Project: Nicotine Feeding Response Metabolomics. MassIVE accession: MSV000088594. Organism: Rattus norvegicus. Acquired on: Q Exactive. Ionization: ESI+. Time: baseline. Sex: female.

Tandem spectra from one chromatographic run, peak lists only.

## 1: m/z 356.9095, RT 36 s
above 30% of base peak: 90.977, 220.935
5-30%: 288.922
below 5%: 106.951, 221.938, 289.925

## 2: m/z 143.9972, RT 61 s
above 30% of base peak: 84.960
5-30%: 100.112, 102.970, 120.981, 125.987
below 5%: 56.965, 85.029, 116.972, 120.024, 122.020, 143.997

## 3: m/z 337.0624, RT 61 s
above 30% of base peak: 317.056
5-30%: 176.066, 231.056, 289.062, 318.059, 337.063
below 5%: 55.937, 103.950, 164.930, 193.137, 204.025, 243.056, 290.065, 307.277, 315.666, 330.362

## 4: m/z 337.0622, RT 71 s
above 30% of base peak: 317.056, 337.062
5-30%: 132.004, 138.053, 175.046, 203.077, 204.025, 204.087, 217.056, 247.067, 265.065, 267.046, 279.056, 289.061
below 5%: 62.982, 146.019, 197.077, 215.087, 221.088, 231.056, 233.051, 318.060

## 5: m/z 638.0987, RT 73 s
above 30% of base peak: 132.066, 160.061, 293.098
5-30%: 161.064, 294.101
below 5%: 74.060, 86.060, 102.055, 247.093, 347.016

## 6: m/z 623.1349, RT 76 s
above 30% of base peak: 287.055, 331.045
5-30%: 199.076, 225.055, 243.065, 269.044, 305.066, 332.048, 344.073
below 5%: 201.057, 218.895, 262.815, 343.847, 376.296, 390.408, 433.963, 506.046, 538.380, 551.223

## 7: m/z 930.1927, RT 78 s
above 30% of base peak: 132.066, 160.061, 293.098
5-30%: 294.102
below 5%: 114.055, 151.122, 161.064, 247.093, 303.029, 340.357, 347.017, 702.458

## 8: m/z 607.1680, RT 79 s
above 30% of base peak: 315.067, 315.081
5-30%: 132.066, 160.060, 293.098, 316.070, 316.084
below 5%: 94.090, 130.975, 159.200, 166.135, 182.043, 271.077, 317.066, 388.914, 523.882

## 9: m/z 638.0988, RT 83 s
above 30% of base peak: 132.066, 160.061, 293.098
5-30%: 161.064, 247.093, 294.101
below 5%: 114.055, 133.069, 347.018

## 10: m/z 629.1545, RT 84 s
above 30% of base peak: 160.061, 337.062
5-30%: 132.066, 161.064, 204.025, 293.098, 315.080, 338.066
below 5%: 89.126, 96.008, 100.101, 107.145, 175.040, 227.160, 264.162, 279.057, 281.722, 286.162, 294.100, 576.485

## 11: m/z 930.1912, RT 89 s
above 30% of base peak: 160.061, 293.098
5-30%: 132.066, 294.101
below 5%: 161.064

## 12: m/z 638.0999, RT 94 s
above 30% of base peak: 132.066, 160.061, 293.098
5-30%: 161.064, 294.102
below 5%: 86.060, 114.055, 247.093, 347.017

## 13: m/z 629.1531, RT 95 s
above 30% of base peak: 337.062
5-30%: 132.066, 160.061, 293.098, 315.080, 338.066
below 5%: 79.060, 91.862, 113.904, 147.814, 160.797, 204.025, 247.067, 279.056, 294.101, 312.886, 313.369, 324.155, 466.850, 504.315, 603.672

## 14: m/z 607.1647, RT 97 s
above 30% of base peak: 315.067, 315.081
5-30%: 160.061, 293.098, 316.070, 316.086
below 5%: 71.006, 73.077, 77.914, 135.876, 181.071, 182.043, 206.898, 271.078, 542.047

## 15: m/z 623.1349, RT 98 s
above 30% of base peak: 287.055, 331.045
5-30%: 225.055, 243.065, 269.045, 305.066, 332.049
below 5%: 54.902, 75.071, 95.947, 128.941, 135.825, 143.027, 181.065, 266.082, 275.176, 282.323, 288.059, 312.173, 349.055, 557.479

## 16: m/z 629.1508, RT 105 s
above 30% of base peak: 337.062
5-30%: 132.066, 160.060, 279.057, 293.098, 315.080, 338.066
below 5%: 138.053, 204.025, 209.773, 221.088, 276.313, 294.101, 420.310, 422.106, 596.858

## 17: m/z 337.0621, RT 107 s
above 30% of base peak: 317.056, 337.063
5-30%: 62.982, 132.003, 178.009, 197.077, 203.078, 204.024, 215.087, 217.056, 267.046, 279.056, 289.062
below 5%: 138.053, 160.035, 221.088, 231.056, 233.051, 247.067, 261.047, 265.065, 318.060

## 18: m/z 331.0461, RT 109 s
above 30% of base peak: 225.055, 243.065, 269.045, 287.055, 331.047
5-30%: 56.965, 125.108, 142.018, 144.034, 164.023, 181.065, 199.076, 200.023, 201.055, 213.055, 217.086, 231.065, 261.076, 266.081, 288.059, 305.066, 310.071

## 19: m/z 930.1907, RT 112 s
above 30% of base peak: 160.061, 293.098
5-30%: 132.066, 294.101
below 5%: 58.985, 63.956, 139.915, 149.883, 161.064, 209.097, 259.166, 333.823, 347.016, 508.598, 561.018, 651.356

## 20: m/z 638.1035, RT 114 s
above 30% of base peak: 132.066, 160.061, 293.098
5-30%: 161.064, 294.102
below 5%: 86.060, 114.055, 247.093, 347.018

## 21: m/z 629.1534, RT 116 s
above 30% of base peak: 337.062
5-30%: 132.066, 160.061, 204.025, 293.098, 315.080, 338.067
below 5%: 247.067, 316.084, 337.083, 345.283

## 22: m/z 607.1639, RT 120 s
above 30% of base peak: 315.066, 315.080
5-30%: 132.066, 160.061, 293.098, 316.068, 316.084
below 5%: 69.080, 104.931, 113.894, 182.043, 214.148, 271.077, 340.339, 349.811, 396.456

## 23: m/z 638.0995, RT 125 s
above 30% of base peak: 132.066, 160.061, 293.098
5-30%: 161.064, 294.102
below 5%: 86.060, 88.039, 114.055, 247.092, 347.018

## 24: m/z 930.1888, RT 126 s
above 30% of base peak: 160.061, 293.098
5-30%: 132.066, 161.064, 294.102, 775.646
below 5%: 91.888, 135.069, 156.094, 160.903, 162.802, 246.957, 329.945, 335.385, 371.361, 686.096, 691.331

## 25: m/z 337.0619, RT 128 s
above 30% of base peak: 317.056, 337.062
5-30%: 91.891, 132.003, 138.053, 146.019, 175.046, 203.077, 204.025, 217.056, 221.087, 247.067, 265.065, 267.046, 279.057, 289.061
below 5%: 160.035, 178.009, 189.062, 215.087, 233.051, 308.887

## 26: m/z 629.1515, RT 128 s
above 30% of base peak: 337.062
5-30%: 132.066, 160.060, 204.025, 293.098, 315.079, 338.065
below 5%: 91.890, 91.893, 161.064, 203.077, 279.057, 288.257, 322.144, 381.107, 411.723, 433.136, 500.062

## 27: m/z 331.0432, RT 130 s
above 30% of base peak: 56.965, 225.055, 243.065, 269.044, 287.055, 305.066, 331.046
5-30%: 125.108, 142.018, 164.023, 172.028, 181.065, 199.076, 201.055, 217.086, 226.058, 251.034, 261.075, 266.082, 288.059, 310.071, 328.081

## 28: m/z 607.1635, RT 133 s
above 30% of base peak: 315.082
5-30%: 160.061, 293.098, 315.066, 316.069, 316.084
below 5%: 52.916, 55.918, 61.899, 63.968, 70.916, 77.884, 132.066, 182.109, 303.762, 317.064, 389.274, 471.228, 512.981, 514.737, 549.341, 587.323

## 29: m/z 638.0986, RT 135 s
above 30% of base peak: 132.066, 160.061, 293.098
5-30%: 161.064, 294.102, 347.017
below 5%: 86.060, 88.039, 114.055, 247.093

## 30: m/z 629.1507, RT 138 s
above 30% of base peak: 337.062
5-30%: 160.061, 204.024, 293.098, 315.080, 338.066
below 5%: 132.066, 138.053, 203.077, 217.056

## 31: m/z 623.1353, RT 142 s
above 30% of base peak: 287.055, 331.045
5-30%: 56.965, 61.082, 101.925, 225.055, 243.065, 247.050, 262.145, 269.044, 305.065, 332.048, 420.801, 424.956, 429.441, 540.682

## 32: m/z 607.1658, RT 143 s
above 30% of base peak: 315.082
5-30%: 160.061, 182.043, 293.098, 315.066, 316.069, 316.084
below 5%: 57.010, 79.920, 94.060, 132.168, 177.890, 183.944, 196.770, 333.788, 361.113, 361.167, 369.345, 428.459, 544.205

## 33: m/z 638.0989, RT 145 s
above 30% of base peak: 132.066, 160.061, 293.098
5-30%: 161.064, 294.102
below 5%: 88.039, 133.069, 247.092, 347.018, 367.423

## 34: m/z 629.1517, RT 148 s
above 30% of base peak: 337.062
5-30%: 160.060, 293.098, 315.080, 338.066
below 5%: 132.066, 203.077, 204.025, 247.067, 279.057

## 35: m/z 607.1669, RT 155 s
above 30% of base peak: 315.067, 315.082
5-30%: 75.040, 152.134, 160.061, 168.020, 293.097, 316.068, 316.084, 317.066
below 5%: 62.998, 66.045, 178.200

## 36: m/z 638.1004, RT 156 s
above 30% of base peak: 132.066, 160.061, 293.098
5-30%: 161.064, 294.101
below 5%: 91.891, 114.055, 247.092, 347.017

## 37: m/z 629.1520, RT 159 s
above 30% of base peak: 337.062
5-30%: 160.060, 204.025, 293.098, 315.080, 338.066
below 5%: 132.066, 203.078, 279.056, 316.083

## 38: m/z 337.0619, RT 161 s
above 30% of base peak: 337.063
5-30%: 132.004, 138.053, 175.045, 178.009, 203.077, 204.025, 215.087, 221.088, 265.065, 279.057, 289.063, 317.056
below 5%: 62.982, 146.019, 160.035, 193.917, 217.057, 233.051, 247.067, 267.046, 318.060

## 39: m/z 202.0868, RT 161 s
above 30% of base peak: 184.076, 202.087
5-30%: 156.081, 185.079

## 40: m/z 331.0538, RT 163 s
above 30% of base peak: 56.965, 225.055, 243.065, 269.044, 287.055, 331.053
5-30%: 125.108, 127.073, 130.018, 155.050, 164.023, 172.028, 181.065, 199.076, 231.065, 261.055, 261.076, 266.082, 288.058, 292.060, 305.065, 310.072

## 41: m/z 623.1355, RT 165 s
above 30% of base peak: 287.055, 331.045
5-30%: 67.040, 73.062, 120.922, 126.925, 146.839, 174.049, 198.202, 205.841, 207.176, 225.055, 232.873, 238.285, 243.066, 269.045, 332.049, 447.923, 455.831, 471.885, 534.314, 544.162

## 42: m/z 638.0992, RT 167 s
above 30% of base peak: 132.066, 160.061, 293.098
5-30%: 161.064, 294.101
below 5%: 102.055, 114.055, 120.120, 133.069, 247.093, 280.064, 317.014, 320.109, 347.018

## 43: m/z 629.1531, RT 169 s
above 30% of base peak: 337.062
5-30%: 160.061, 293.098, 315.080, 338.065
below 5%: 132.004, 132.066, 203.077, 204.025, 279.057, 337.083

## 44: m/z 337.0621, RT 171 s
above 30% of base peak: 337.063
5-30%: 132.003, 138.053, 175.046, 203.077, 204.025, 217.056, 221.088, 233.051, 247.067, 265.065, 279.056, 317.057
below 5%: 62.982, 146.020, 178.009, 182.042, 193.894, 215.088, 261.046, 289.061, 318.060

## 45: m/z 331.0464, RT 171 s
above 30% of base peak: 56.965, 225.055, 243.065, 269.045, 287.055
5-30%: 125.108, 144.034, 157.065, 164.023, 181.065, 199.076, 200.024, 201.055, 213.055, 217.086, 226.058, 261.076, 266.081, 288.059, 305.066, 310.071, 328.082

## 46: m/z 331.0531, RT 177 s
above 30% of base peak: 56.965, 225.055, 243.065, 269.044, 287.055, 305.066, 331.053
5-30%: 125.108, 156.033, 164.023, 172.028, 181.065, 197.060, 199.076, 213.055, 217.086, 231.065, 251.034, 261.076, 266.081, 288.059, 310.071

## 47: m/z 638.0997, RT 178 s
above 30% of base peak: 132.066, 160.061, 293.098
5-30%: 161.064, 294.101
below 5%: 86.060, 96.970, 192.074, 230.948, 245.818, 270.165, 338.793, 347.017, 349.159, 629.441

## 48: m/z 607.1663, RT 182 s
above 30% of base peak: 315.081
5-30%: 54.934, 160.061, 182.042, 219.811, 285.755, 315.067, 391.088, 459.891, 464.420, 517.281

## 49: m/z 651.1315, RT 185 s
above 30% of base peak: 315.080
5-30%: 316.083, 359.045, 630.036
below 5%: 68.888, 85.965, 103.999, 114.961, 154.948, 304.671, 518.979

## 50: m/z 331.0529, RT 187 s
above 30% of base peak: 56.965, 225.055, 243.065, 269.045, 287.055, 331.054
5-30%: 125.108, 130.018, 144.034, 160.028, 164.023, 172.028, 181.065, 197.060, 199.076, 217.086, 251.035, 261.076, 266.082, 288.059, 305.065, 310.072

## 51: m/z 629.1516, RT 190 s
above 30% of base peak: 337.062
5-30%: 204.024, 315.080, 338.065
below 5%: 91.891, 132.003, 132.066, 160.060, 203.077, 247.066, 279.057, 293.099, 337.083, 590.649

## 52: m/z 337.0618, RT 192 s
above 30% of base peak: 337.062
5-30%: 132.004, 138.053, 162.055, 175.046, 203.077, 204.025, 217.056, 221.088, 247.067, 279.057, 317.056
below 5%: 125.151, 136.065, 146.019, 160.061, 164.030, 178.009, 197.077, 233.051, 239.034, 261.046

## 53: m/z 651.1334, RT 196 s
above 30% of base peak: 315.080
5-30%: 157.809, 288.857, 316.084, 359.044, 550.558
below 5%: 69.914, 100.895, 125.969, 200.081, 257.073, 407.808, 490.805, 511.190

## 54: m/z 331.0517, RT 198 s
above 30% of base peak: 56.965, 225.055, 243.065, 269.045, 287.055, 331.053
5-30%: 91.890, 125.108, 144.033, 164.023, 172.028, 181.065, 197.060, 199.076, 200.024, 217.086, 226.058, 261.076, 266.082, 288.059, 305.066, 310.072

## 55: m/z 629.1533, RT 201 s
above 30% of base peak: 337.062
5-30%: 204.025, 315.080, 338.065
below 5%: 132.003, 160.060, 203.077, 279.056, 293.098, 316.084

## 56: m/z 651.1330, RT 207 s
above 30% of base peak: 315.080
5-30%: 269.048, 316.083, 359.045
below 5%: 124.945, 158.140, 182.043, 262.091, 300.265, 321.859, 373.263, 380.172, 388.180, 480.787, 492.491, 638.548

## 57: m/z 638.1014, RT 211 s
above 30% of base peak: 132.066, 160.061, 293.098
5-30%: 161.064
below 5%: 59.026, 59.907, 106.045, 125.119, 162.873, 258.996, 290.161, 561.149, 622.581

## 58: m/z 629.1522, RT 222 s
above 30% of base peak: 337.062
5-30%: 315.080, 338.066
below 5%: 160.061, 203.077, 204.024, 279.057, 316.085, 337.083

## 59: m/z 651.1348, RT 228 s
above 30% of base peak: 315.080
5-30%: 89.060, 269.049, 316.083, 359.044
below 5%: 54.077, 59.062, 91.890, 99.887, 132.848, 133.086, 136.015, 205.972, 311.985, 453.204, 515.093, 535.807, 561.393, 573.620

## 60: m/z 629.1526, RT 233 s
above 30% of base peak: 337.062
5-30%: 315.080, 338.066
below 5%: 160.061, 204.025, 221.087, 240.977, 247.067, 279.056, 293.098, 386.895, 425.480, 496.277, 553.550

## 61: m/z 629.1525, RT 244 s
above 30% of base peak: 337.062
5-30%: 204.025, 315.080, 338.066
below 5%: 74.044, 92.896, 203.077, 236.751, 244.974, 274.930, 327.848, 432.462, 451.957, 575.776, 617.399

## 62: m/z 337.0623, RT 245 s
above 30% of base peak: 337.062
5-30%: 132.003, 138.053, 175.046, 203.077, 204.025, 247.066, 279.056
below 5%: 62.982, 91.890, 103.985, 146.019, 160.035, 164.029, 178.009, 205.028, 217.056, 221.088, 233.051, 261.046, 265.065, 317.056

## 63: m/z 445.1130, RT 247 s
above 30% of base peak: 269.081
5-30%: 247.001, 270.085
below 5%: 53.011, 54.986, 56.889, 58.060, 60.058, 91.890, 136.886, 149.018, 202.081, 342.169, 348.196, 362.274
